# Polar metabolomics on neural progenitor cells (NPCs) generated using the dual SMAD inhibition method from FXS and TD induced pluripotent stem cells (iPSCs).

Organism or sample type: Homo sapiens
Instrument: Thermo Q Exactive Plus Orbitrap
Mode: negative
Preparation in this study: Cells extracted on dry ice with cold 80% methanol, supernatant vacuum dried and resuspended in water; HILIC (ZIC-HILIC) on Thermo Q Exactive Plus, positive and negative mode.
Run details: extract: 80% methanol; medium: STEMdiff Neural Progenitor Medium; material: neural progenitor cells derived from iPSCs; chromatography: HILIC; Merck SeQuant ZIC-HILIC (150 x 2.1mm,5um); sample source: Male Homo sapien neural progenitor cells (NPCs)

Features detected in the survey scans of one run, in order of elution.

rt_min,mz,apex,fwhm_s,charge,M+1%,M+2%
10.75,306.067,1.5e5,9,-,-,-
10.75,228.051,1.3e5,9,-,-,-
10.77,731.101,1.6e5,14,-,-,-
10.77,136.014,1.5e5,13,-,-,-
10.77,243.062,1.4e5,9,-,-,-
10.77,649.101,1.3e5,13,1,32,29
10.77,163.050,1.2e5,10,-,-,-
10.77,234.099,1.2e5,6,-,-,-
10.78,669.060,1.5e5,12,1,31,13
10.80,667.065,3.1e5,11,-,-,-
10.80,655.111,2.0e5,12,1,30,-
10.82,709.116,3.1e5,13,1,28,-
10.82,275.018,1.7e5,10,-,-,-
10.82,132.029,1.7e5,10,-,-,-
10.85,401.051,2.3e5,6,-,-,-
10.87,174.936,8.8e5,9,-,-,-
10.87,345.025,6.2e5,6,1,6,4
10.87,252.915,3.5e5,6,-,-,-
10.87,348.903,2.4e5,6,-,-,-
10.87,404.044,2.2e5,7,1,12,-
10.87,138.969,1.8e5,10,-,-,-
10.87,254.904,1.4e5,8,-,-,-
10.89,98.955,6.1e5,10,-,-,-
10.89,216.909,4.7e5,7,-,-,-
10.89,194.936,4.6e5,10,-,-,-
10.89,118.941,3.0e5,10,-,-,-
10.89,216.919,3.0e5,10,-,-,-
10.89,122.032,1.5e5,128,-,-,-
10.89,270.925,1.4e5,6,-,-,-
10.89,98.963,1.4e5,9,-,-,-
10.89,201.089,1.3e5,13,-,-,-
10.89,220.083,1.2e5,16,-,-,-
10.92,135.030,3.5e5,14,-,-,-
10.92,135.066,2.9e5,9,-,-,-
10.92,117.020,2.8e5,7,-,-,-
10.92,159.030,2.7e5,13,-,-,-
10.92,169.051,2.3e5,14,-,-,-
10.92,123.030,1.9e5,13,-,-,-
10.92,602.909,1.7e5,12,-,-,-
10.92,122.071,1.6e5,26,-,-,-
10.92,118.003,1.6e5,13,-,-,-
10.92,92.032,1.6e5,12,-,-,-
10.92,115.029,1.6e5,9,-,-,-
10.92,168.040,1.5e5,13,-,-,-
10.92,158.054,1.5e5,12,-,-,-
10.92,178.073,1.3e5,7,-,-,-
10.92,76.003,1.3e5,12,-,-,-
10.92,182.056,1.3e5,6,-,-,-
10.92,167.045,1.2e5,7,-,-,-
10.92,106.036,1.2e5,6,-,-,-
10.92,119.035,1.2e5,7,-,-,-
10.92,163.050,1.2e5,7,-,-,-
10.92,93.044,1.2e5,12,-,-,-
10.94,442.017,1.3e5,13,1,14,-
10.94,170.046,1.3e5,13,-,-,-
10.94,129.029,1.2e5,6,-,-,-
10.94,504.930,6.4e5,12,1,25,16
10.94,402.995,1.8e5,13,1,12,-
10.94,484.966,1.2e5,13,1,11,-
10.96,296.982,1.9e5,13,-,-,-
10.97,251.962,3.4e5,13,-,-,-
10.97,373.971,2.5e5,21,1,11,-
10.97,504.945,1.4e5,14,-,-,-
10.99,450.948,3.7e5,21,1,25,-
10.99,483.965,3.6e5,13,-,-,-
10.99,217.016,2.2e5,16,-,-,-
11.01,87.007,8.7e5,7,-,-,-
11.01,293.997,5.6e5,20,-,-,-
11.01,371.975,4.3e5,22,-,-,-
11.01,230.999,3.2e5,11,-,-,-
11.01,182.056,1.6e5,4,-,-,-
11.04,213.001,3.4e5,10,-,-,-
11.04,310.979,2.7e5,10,1,6,-
11.04,148.062,1.4e5,13,-,-,-
11.04,332.961,1.3e5,10,-,-,-
11.04,252.982,1.3e5,10,-,-,-
11.04,405.029,1.2e5,6,1,15,-
11.06,212.989,3.6e5,12,-,-,-
11.06,234.983,1.3e5,10,-,-,-
11.11,262.057,1.8e5,13,1,7,-
11.13,138.066,2.8e5,6,-,-,-
11.16,168.990,2.7e5,16,-,-,-
11.18,360.971,6.0e5,18,1,8,-
11.18,205.035,2.9e5,9,-,-,-
11.18,480.931,1.2e5,19,-,-,-
11.20,96.959,8.8e5,12,-,-,-
11.20,604.071,2.5e5,12,-,-,-
11.20,458.949,2.3e5,18,1,8,-
11.20,398.956,1.6e5,14,-,-,-
11.23,147.066,7.0e5,14,-,-,-
11.23,243.100,2.3e5,4,-,-,-
11.23,230.104,2.2e5,7,-,-,-
11.23,232.084,1.9e5,8,-,-,-
11.23,115.014,1.8e5,10,-,-,-
11.23,187.073,1.4e5,7,-,-,-
11.23,170.046,1.4e5,6,-,-,-
11.25,174.040,3.9e5,7,-,-,-
11.25,237.090,3.4e5,4,-,-,-
11.25,146.045,3.0e5,9,-,-,-
11.25,80.010,1.4e5,24,-,-,-
11.26,481.978,5.8e5,13,1,13,3
11.30,138.066,5.3e5,9,-,-,-
11.30,76.003,1.8e5,12,-,-,-
11.32,234.914,2.0e5,66,-,-,-
11.35,191.010,1.9e5,12,-,-,-
11.35,198.917,1.2e5,61,-,-,-
11.37,369.000,1.2e5,16,-,-,-
11.38,304.079,8.9e5,9,1,11,-
11.38,286.068,1.6e5,10,1,9,-
11.40,238.910,1.4e5,52,-,-,-
11.42,187.062,1.0e6,17,-,-,-
11.42,119.024,8.5e5,12,-,-,-
11.42,174.066,4.8e5,12,-,-,-
11.42,161.082,4.2e5,12,-,-,-
11.42,225.089,4.2e5,5,-,-,-
11.42,200.093,3.9e5,12,-,-,-
11.42,147.030,3.8e5,12,-,-,-
11.42,200.057,3.8e5,12,-,-,-
11.42,196.062,3.7e5,12,-,-,-
11.42,162.077,3.5e5,12,-,-,-
11.42,158.035,3.4e5,13,-,-,-
11.42,177.041,3.3e5,12,-,-,-
11.42,176.057,3.2e5,12,-,-,-
11.42,218.068,2.8e5,12,-,-,-
11.42,89.013,2.7e5,16,-,-,-
11.42,143.035,2.6e5,9,-,-,-
11.42,172.051,2.3e5,17,-,-,-
11.42,155.035,2.3e5,12,-,-,-
11.42,155.045,2.3e5,12,-,-,-
11.42,230.068,2.2e5,4,-,-,-
11.42,170.046,2.2e5,12,-,-,-
11.42,148.062,2.2e5,12,-,-,-
11.42,76.987,2.1e5,9,-,-,-
11.42,119.035,2.0e5,12,-,-,-
11.42,182.046,2.0e5,16,-,-,-
11.42,180.041,1.9e5,16,-,-,-
11.42,207.088,1.9e5,12,-,-,-
11.42,192.077,1.9e5,4,-,-,-
11.42,144.019,1.9e5,9,-,-,-
11.42,132.039,1.8e5,10,-,-,-
11.42,220.083,1.8e5,7,-,-,-
11.42,218.104,1.8e5,12,-,-,-
11.42,115.029,1.8e5,10,-,-,-
11.42,108.032,1.4e5,10,-,-,-
11.42,168.077,1.4e5,12,-,-,-
11.42,178.072,1.4e5,10,-,-,-
11.42,174.030,1.3e5,9,-,-,-
11.42,112.003,1.3e5,12,-,-,-
11.42,242.068,1.3e5,4,-,-,-
11.42,207.052,1.3e5,6,-,-,-
11.42,282.112,1.3e5,4,-,-,-
11.42,215.057,1.3e5,17,-,-,-
11.42,214.109,1.3e5,9,-,-,-
11.42,123.066,1.2e5,10,-,-,-
11.49,138.066,8.6e5,12,-,-,-
11.49,184.062,7.0e5,12,-,-,-
11.49,117.019,6.3e5,10,-,-,-
11.49,160.062,6.1e5,10,-,-,-
11.49,135.030,5.2e5,12,-,-,-
11.49,151.061,4.7e5,10,-,-,-
11.49,104.024,4.7e5,9,-,-,-
11.49,228.089,4.5e5,6,-,-,-
11.49,135.066,4.4e5,12,-,-,-
11.49,232.084,3.6e5,3,-,-,-
11.49,118.003,3.5e5,9,-,-,-
11.49,115.014,3.3e5,7,-,-,-
11.49,142.040,3.3e5,12,-,-,-
11.49,169.051,3.2e5,12,-,-,-
11.49,97.003,3.1e5,12,-,-,-
11.49,76.003,3.0e5,7,-,-,-
11.49,230.104,2.9e5,6,-,-,-
11.49,241.084,2.9e5,5,-,-,-
11.49,182.056,2.9e5,10,-,-,-
11.49,199.073,2.9e5,12,-,-,-
11.49,79.029,2.8e5,9,-,-,-
11.49,141.029,2.7e5,12,-,-,-
11.49,167.056,2.7e5,10,-,-,-
11.49,109.003,2.5e5,9,-,-,-
11.49,239.105,2.5e5,3,-,-,-
11.49,226.073,2.4e5,6,-,-,-
11.49,229.084,2.4e5,6,-,-,-
11.49,94.040,2.4e5,12,-,-,-
11.49,72.992,2.3e5,7,-,-,-
11.49,237.089,2.3e5,6,-,-,-
11.49,242.105,2.2e5,6,-,-,-
11.49,240.089,2.1e5,6,-,-,-
11.49,269.116,2.1e5,3,-,-,-
11.49,124.014,2.0e5,10,-,-,-
11.49,244.084,2.0e5,5,-,-,-
11.49,141.066,1.9e5,17,-,-,-
11.49,215.068,1.9e5,9,-,-,-
11.49,122.071,1.9e5,19,-,-,-
11.49,206.068,1.8e5,13,-,-,-
11.49,149.082,1.8e5,10,-,-,-
11.49,227.105,1.8e5,6,-,-,-
11.49,164.065,1.8e5,14,-,-,-
11.49,139.014,1.8e5,12,-,-,-
11.49,221.068,1.7e5,4,-,-,-
11.49,139.061,1.7e5,10,-,-,-
11.49,167.045,1.7e5,9,-,-,-
